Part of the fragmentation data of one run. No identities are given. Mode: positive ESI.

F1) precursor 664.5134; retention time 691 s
mz = 346.3395,357.4270,551.5248,552.4444,564.5425,565.5386,579.5256,580.4312,596.4583,606.4995,607.5443,608.4412,609.0959,610.4659,618.5580,620.5695,628.5721,629.4952,632.5428,636.5706,645.6509,646.5398,647.4832
height = 4.8,3.5,13.5,7.1,4.4,17.0,5.4,4.0,9.8,3.3,11.4,70.8,3.8,3.3,4.3,4.0,10.9,6.9,4.1,5.1,15.4,100.0,15.7

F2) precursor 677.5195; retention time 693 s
mz = 227.0873,231.1124,245.1293,344.2189,358.2105,433.3277,447.3513,465.3141,546.4101,560.4373,564.4450,577.8716,578.4953,619.4310,649.5245,658.7166,659.5205
height = 4.4,19.6,7.1,14.9,5.4,5.2,14.4,3.2,16.1,16.3,98.5,12.0,100.0,3.0,7.5,3.6,15.3

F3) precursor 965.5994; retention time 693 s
mz = 283.1461,284.1944,311.1208,312.1483,424.2345,425.2686,426.3438,451.3839,452.4054,469.4864,496.4050,513.3394,514.3252,515.3008,614.4235,615.4775,616.4819,632.4859,633.4685,634.5400,761.5910,762.5475,763.5154,779.7217,780.6111,781.5616,835.7277,875.6813,876.6185,892.7061,893.6616,894.6063,936.6594,937.6636,946.6492,947.6548
height = 7.3,5.8,11.6,9.0,12.2,13.2,4.3,5.5,9.1,4.0,4.8,58.3,78.4,35.2,8.7,23.8,15.7,4.5,10.8,8.1,6.2,22.1,27.3,6.2,15.6,18.8,5.0,16.4,29.2,6.3,47.5,100.0,14.4,52.2,18.9,56.2

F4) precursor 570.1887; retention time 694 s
mz = 371.1549,372.0741,373.0807,501.7375,502.4759,519.9153,521.0822,521.8085,551.6027,552.5461,553.4521
height = 5.0,4.6,29.3,3.5,5.5,5.0,100.0,3.5,9.5,23.1,4.0

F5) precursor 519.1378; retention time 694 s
mz = 109.0999,123.1164,135.1169,147.0649,149.0445,163.0598,185.9062,221.0840,223.0634,266.0244,281.0503,284.1657,299.0606,309.0785,326.9651,341.0165,344.9745,359.0282,360.7100,363.1712,412.1393,415.0359,419.2334,431.0342,463.2608,475.2932,482.3586,508.5638,508.6153
height = 4.1,4.3,4.0,24.9,33.0,9.1,3.5,17.3,7.9,3.1,100.0,3.2,34.4,3.9,23.0,15.5,14.6,5.1,3.7,4.7,3.4,29.5,50.0,4.4,35.9,12.9,3.1,3.3,3.1

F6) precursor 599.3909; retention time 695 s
mz = 219.0677,275.1519,291.2447,297.2208,313.2556,315.1532,329.2408,331.1880,333.1813,347.2771,349.1565,359.2142,369.2001,371.2293,373.2085,387.2082,391.2085,399.2104,431.2935,439.4207,455.3090,457.3918,463.2663,475.3576,483.3536,513.3436,514.4088,515.3576,522.2689,523.3922,529.5021,531.3131,563.5117,580.5235,581.4589,582.4326
height = 11.4,48.2,7.8,15.7,5.7,67.9,8.1,38.1,6.4,5.7,6.3,24.1,6.3,28.7,5.7,80.2,41.4,35.4,5.5,5.5,53.7,10.0,31.5,26.6,5.5,10.0,8.2,6.4,6.5,12.3,6.0,100.0,13.2,22.9,91.1,11.5

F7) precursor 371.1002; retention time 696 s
mz = 95.0850,109.1002,149.0446,233.0811,247.0957,251.0891,259.0963,266.9987,268.9779,281.0510,282.9935,285.0089,297.1458,301.1412,315.1582,325.3279,339.0379,352.3562,353.1707,353.2790,355.0692
height = 3.7,3.2,5.3,3.6,11.2,3.2,3.5,100.0,3.6,11.5,4.9,77.9,3.0,3.1,25.2,6.8,5.8,4.2,6.4,3.9,83.7

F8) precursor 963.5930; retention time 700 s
mz = 283.0977,311.1057,424.2481,451.3447,469.3644,495.2763,513.2936,614.4454,632.4105,723.4241,761.4783,779.5378,816.5612,874.6166,892.5786,918.5903,935.6408,945.6727
height = 8.4,14.2,15.6,11.4,6.0,6.8,94.3,26.4,17.3,3.1,29.0,24.0,4.2,23.5,100.0,3.8,44.7,40.4

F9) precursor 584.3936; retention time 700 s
mz = 135.0340,191.0415,243.1951,311.2462,343.1632,365.2035,367.2289,379.1562,380.1535,393.2601,411.2175,415.3223,417.2454,431.2442,433.2659,435.4048,443.3059,460.3732,461.3216,479.2903,481.3259,497.5860,498.6714,499.3017,500.3423,509.4575,515.3271,516.3657,527.3213,528.2983,547.4215,548.5256,549.3681,565.4598,566.4745,567.3657
height = 8.6,3.6,6.5,3.4,4.3,5.8,6.8,13.6,7.7,27.9,53.6,5.0,11.2,4.5,6.6,11.1,6.7,4.1,40.1,32.8,9.6,5.7,24.4,86.8,3.8,3.3,9.5,19.4,4.3,4.2,4.0,7.4,20.8,40.6,88.9,100.0

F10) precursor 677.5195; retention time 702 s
mz = 231.1012,344.2679,447.3578,546.4019,560.4158,564.4199,578.3966,649.6832,659.4909
height = 17.2,10.3,11.6,14.4,6.4,100.0,48.2,3.9,7.2

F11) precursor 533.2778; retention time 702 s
mz = 177.0428,275.0784,283.2020,331.1969,339.3328,343.2390,397.2979,399.3007,407.3718,409.1795,463.2741,465.3612,477.3286,481.3875,497.5474,515.4185,516.3287
height = 9.6,6.2,3.0,3.7,3.4,5.8,4.0,8.4,3.3,12.4,8.1,100.0,7.2,4.3,3.9,49.9,3.2

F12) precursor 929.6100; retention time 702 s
mz = 249.1290,277.1046,390.1903,451.3536,461.3055,469.3969,479.3045,614.4316,632.4701,727.5173,745.5135,816.6225,840.6282,858.6029,901.6403,911.6345
height = 4.9,7.8,9.8,7.4,4.0,4.2,73.8,17.1,13.8,27.5,27.1,5.9,23.2,100.0,39.6,37.3

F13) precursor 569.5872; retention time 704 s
mz = 135.1170,221.0802,261.1117,277.1436,284.2945,285.2978,286.3006,293.1374,339.1927,357.2049,359.1834,363.1913,364.1935,365.1964,366.1797,367.1866,377.1631,377.1999,389.1705,409.2351,415.2484,427.2468,431.2180,432.2258,433.2332,482.2763,500.2898,501.2949,537.2827,551.3482,551.4841,552.3492
height = 3.1,3.2,3.3,8.7,15.8,28.8,14.6,13.4,3.8,5.2,12.3,9.8,4.1,3.2,3.5,4.1,3.1,5.2,8.0,3.9,3.2,9.0,100.0,44.7,4.2,4.0,12.1,27.0,12.1,25.5,5.1,4.8

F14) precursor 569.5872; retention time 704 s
mz = 284.2752,285.2593,286.2339,363.2933,365.1837,431.2375,432.1707,433.2901,445.2657,477.3861,481.4373,483.3430,499.3394,500.4951,501.3116,513.2952,533.4196,537.3977,551.4107,552.3694
height = 57.3,100.0,49.6,3.4,7.3,4.7,3.2,6.3,9.5,4.9,4.2,11.6,4.9,9.4,61.4,11.7,6.8,8.2,94.8,12.8

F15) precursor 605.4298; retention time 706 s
mz = 177.0386,401.1873,465.2787,537.4423,547.3457,549.3240,569.4327,586.4953,587.4700,588.3956
height = 3.1,3.2,3.6,6.7,100.0,4.9,5.8,9.5,57.8,15.7

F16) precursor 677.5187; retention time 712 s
mz = 231.0747,344.2128,447.3324,546.4017,560.3578,563.3232,564.4458,578.3793,649.5522,659.5308
height = 17.0,14.3,13.5,21.1,3.2,4.3,100.0,22.1,3.0,17.6

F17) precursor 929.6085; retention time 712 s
mz = 227.1509,249.0963,277.0991,390.2060,451.4559,461.3186,469.4083,479.2599,614.5763,632.4255,727.5135,745.5308,816.6154,840.6127,858.6019,861.6189,893.7079,901.6335,911.6055,912.5442
height = 5.1,4.9,8.4,13.6,8.1,3.9,4.8,76.5,16.0,15.6,29.4,26.2,5.9,22.9,100.0,4.5,4.3,39.1,52.7,3.3

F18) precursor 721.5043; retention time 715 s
mz = 425.3656,513.2955,563.2429,569.2786,581.3599,585.2324,597.4428,619.3691,635.4130,637.4114,653.3561,661.5809,663.6377,665.3165,667.6981,685.6217,702.7991,703.6063,704.5084
height = 3.2,4.2,3.0,3.3,9.4,3.0,3.1,13.1,3.2,5.5,36.0,5.2,5.5,8.7,3.3,17.7,23.2,100.0,5.9

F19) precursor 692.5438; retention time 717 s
mz = 245.1302,246.1125,358.2257,359.3764,447.4073,448.4734,560.4158,561.5554,578.5501,579.4973,656.6013,664.6451,673.7781,674.6178,675.5735
height = 11.4,6.1,7.8,5.0,7.0,8.4,10.9,14.0,40.6,100.0,6.0,6.5,17.0,69.1,7.8

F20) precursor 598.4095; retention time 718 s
mz = 343.2617,393.2382,411.2528,417.3028,435.3931,443.3026,447.4022,461.3429,479.3388,495.3434,512.0865,513.3152,563.4705,579.5208,580.5107,581.3986
height = 3.1,16.6,30.6,4.1,5.5,4.6,5.4,16.8,12.7,4.2,4.3,100.0,4.6,10.9,35.7,66.6

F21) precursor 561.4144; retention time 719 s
mz = 145.0081,177.0176,493.3711,542.5204,543.4474
height = 11.7,100.0,8.0,4.3,25.6

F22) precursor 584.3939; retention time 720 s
mz = 191.1784,343.1529,361.0583,379.2529,380.2635,393.2462,411.2905,415.3191,417.3752,433.4327,435.4033,443.3260,460.4597,461.3549,479.3165,481.3919,498.1294,499.3299,515.4833,516.3575,523.4058,547.5652,548.5054,549.4202,565.5189,566.5123,567.4103
height = 5.1,3.8,4.4,9.1,5.7,29.8,31.0,3.2,10.4,3.2,13.0,10.6,3.9,47.0,23.8,5.9,9.6,70.1,5.3,10.1,9.7,3.1,6.3,9.0,26.6,56.3,100.0

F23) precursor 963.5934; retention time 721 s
mz = 283.0915,311.1077,424.1749,451.3652,469.3920,495.3311,513.3071,614.5079,632.4382,761.5071,779.4531,800.5149,816.5773,874.5847,892.5672,918.6584,935.6786,944.9440,945.7127
height = 10.0,16.5,21.7,10.9,6.9,8.0,100.0,25.9,19.2,32.2,29.6,3.1,4.2,27.4,78.7,3.3,57.6,3.2,27.8

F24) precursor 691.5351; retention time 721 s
mz = 245.1333,358.2572,447.3589,560.4249,578.4136,663.5641,673.5483
height = 11.4,7.5,8.1,14.3,100.0,3.8,8.2

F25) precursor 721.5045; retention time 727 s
mz = 425.2149,513.2625,581.2765,585.4286,597.2504,619.3452,637.3926,653.3016,665.3423,675.6207,685.5135,702.7516,703.5614,704.4772
height = 3.1,3.6,11.4,3.4,8.4,15.7,7.0,31.7,8.7,3.4,13.3,18.9,100.0,8.1

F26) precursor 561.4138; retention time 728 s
mz = 144.9707,176.9892,493.3682,543.4354
height = 13.1,100.0,4.6,24.4

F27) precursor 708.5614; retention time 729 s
mz = 346.1823,352.2650,606.2959,607.4140,639.4157,640.3801,650.5502,652.4610,663.4247,672.6894,673.6620,690.4928,691.5078
height = 4.7,3.1,3.6,7.3,4.1,12.2,4.7,7.3,46.8,9.8,5.6,100.0,19.4

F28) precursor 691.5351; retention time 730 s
mz = 245.1270,358.2457,447.3609,560.4326,578.4111,663.4979,673.5544
height = 14.5,9.1,8.5,13.1,100.0,3.5,4.4

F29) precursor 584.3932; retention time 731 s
mz = 135.1146,332.1149,343.1633,365.1584,367.2564,393.2329,411.2708,415.3023,417.3037,431.2425,433.2600,435.3589,443.3749,461.3308,479.2870,481.2332,497.5691,499.2442,516.3550,523.3074,548.6055,549.4197,565.5007,566.4969,567.3646
height = 6.2,3.8,11.8,3.1,4.0,27.0,39.5,3.1,9.8,7.2,5.7,7.1,12.9,31.0,27.9,10.8,3.2,81.4,7.3,8.0,4.2,12.0,15.7,44.9,100.0

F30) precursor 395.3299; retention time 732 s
mz = 95.0851,97.1007,107.0851,109.1008,111.1164,121.1008,123.1166,125.1322,133.1011,135.1165,137.1321,145.1011,147.1167,149.1322,159.1165,161.1323,173.1322,185.1322,187.1474,199.1480,213.1635,241.1951,251.1794,253.1946,255.2103,269.1896,269.2260,283.2416,293.2260,307.2416,311.2366,325.2519,335.2726,337.2877,377.3196,395.3334
height = 2.6,1.7,1.6,2.1,1.7,1.4,1.4,1.4,3.0,1.4,1.2,4.6,4.3,1.6,5.7,2.1,2.6,1.7,1.6,2.5,2.9,1.6,2.7,1.8,2.1,3.4,3.9,1.4,5.4,3.0,10.5,2.2,1.3,1.3,16.9,100.0

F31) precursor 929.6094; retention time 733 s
mz = 203.0933,249.1932,277.0867,390.1963,451.3628,461.3479,469.3999,479.2659,479.9891,614.4119,632.3807,653.5662,727.4822,744.8627,745.5374,800.6057,816.5399,840.6078,857.7072,858.6051,861.6376,884.6699,901.6463,911.6069,912.6581
height = 3.5,6.7,11.9,17.9,11.7,7.1,5.6,94.8,3.5,20.9,25.9,4.2,34.5,3.2,36.1,3.1,10.5,29.9,5.8,100.0,4.1,3.3,70.6,54.7,3.6

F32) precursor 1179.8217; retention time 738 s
mz = 266.2244,289.1788,407.9343,452.3216,611.4075,627.3250,628.4740,661.4975,663.4335,704.6143,737.6557,743.6196,818.6903,885.5749,921.5209,923.1606,996.5659,1045.7699,1073.7759,1079.8457,1103.9164,1108.0889,1109.4546,1110.6631,1111.8585,1115.8643,1120.8107,1121.9954,1136.0156,1143.8597,1147.8921,1150.8656,1151.9279,1152.6470,1161.8735,1162.8466
height = 6.4,4.2,5.0,4.3,5.2,3.8,4.5,3.8,7.1,4.4,4.5,6.2,3.8,6.4,5.9,4.0,4.7,8.2,4.5,5.3,9.8,4.3,4.5,6.7,10.8,4.2,4.6,18.9,13.5,8.2,14.4,4.0,8.0,4.5,100.0,8.2

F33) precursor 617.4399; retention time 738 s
mz = 144.9763,177.0171,251.0422,543.4341,549.3817,599.5113
height = 13.0,100.0,5.1,3.9,3.2,16.5

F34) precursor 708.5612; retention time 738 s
mz = 582.4555,640.4091,650.5353,652.3393,663.5013,664.5250,672.5921,673.6074,689.8765,690.6335,691.5817
height = 3.0,8.2,9.7,6.8,8.5,3.1,10.0,6.1,15.8,100.0,11.1

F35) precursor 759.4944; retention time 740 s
mz = 211.0078,257.1946,275.2225,349.3097,485.3343,553.3582,567.3383,623.6346,665.7720,683.7033,691.5747,701.6241,703.4999,723.6384,740.6097,741.6263
height = 4.8,24.7,4.5,13.9,100.0,19.7,6.1,5.0,3.0,4.3,3.2,10.0,3.7,5.2,5.9,28.1

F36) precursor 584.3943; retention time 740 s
mz = 332.2632,343.2154,361.1964,379.2744,393.1624,411.2646,417.3376,431.2539,433.2462,435.3907,443.3817,448.2762,459.3187,460.2871,461.2949,479.3392,481.3077,482.4048,497.4219,498.4646,499.3231,500.2844,515.3454,516.3273,523.5017,528.3714,539.4897,541.5020,542.4325,547.5221,548.4514,549.3822,565.5175,566.5099,567.3848
height = 7.4,8.1,3.4,3.3,19.7,26.8,7.1,4.6,3.6,3.0,8.7,3.1,3.5,4.4,21.3,14.1,8.8,4.8,4.4,11.9,46.3,3.8,11.0,28.0,7.4,4.4,3.0,3.9,4.9,4.0,9.3,12.9,37.7,100.0,62.1

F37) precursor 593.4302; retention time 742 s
mz = 467.3599,525.2531,533.4801,535.3503,557.5225,574.5784,575.5043
height = 3.2,8.8,3.5,100.0,4.2,9.7,48.8

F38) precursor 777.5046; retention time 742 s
mz = 347.2015,349.2508,351.3327,485.3457,623.5586,653.3632,703.4802,709.5389,719.4867,721.5864,741.5725,758.8553,759.5821,760.4563
height = 4.9,13.5,5.1,3.8,6.4,4.3,6.1,7.3,4.2,4.6,8.9,22.3,100.0,5.5

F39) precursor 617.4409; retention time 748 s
mz = 144.9520,176.9698,251.0228,543.4318,549.2971,581.4619,599.4579
height = 14.3,100.0,6.3,3.8,11.3,3.9,35.9

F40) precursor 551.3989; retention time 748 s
mz = 135.1165,235.0956,236.0992,275.1268,277.1429,285.1479,286.1512,291.1589,292.1619,293.1612,341.2087,342.2138,343.2160,347.1814,357.2055,358.2088,359.2117,360.2213,397.2319,409.2320,413.2627,414.2723,415.2792,425.2657,426.2710,427.2307,427.2789,466.3389,467.3433,481.3284,482.3353,483.3441,495.3034,533.2785,533.4030,551.4055
height = 8.3,3.7,6.2,3.4,11.9,5.7,6.0,12.5,23.4,13.5,10.2,24.3,20.9,5.1,33.4,94.2,94.6,5.2,5.8,6.8,5.6,8.2,10.9,5.3,16.7,7.1,24.6,4.6,8.9,4.9,9.5,24.1,4.1,100.0,5.9,28.8

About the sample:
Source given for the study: soil microbial community
Instrument: LTQ Orbitrap Velos Pro
Preparation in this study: Soil extracted with MPLEx (chloroform/methanol/water); lipid layer analysed by reversed-phase LC-MS/MS (CSH C18, 34 min gradient) on an LTQ Orbitrap Velos Pro, positive mode, HCD and CID.
This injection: treatment: rewetting with water to 19% gravimetric water; time: 10 min after wet-up; material: arid grassland soil; method: LC-MS/MS positive mode, reversed-phase lipidomics
Study: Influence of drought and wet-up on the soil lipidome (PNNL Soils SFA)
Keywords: soil lipidomics, drought, wet-up
MassIVE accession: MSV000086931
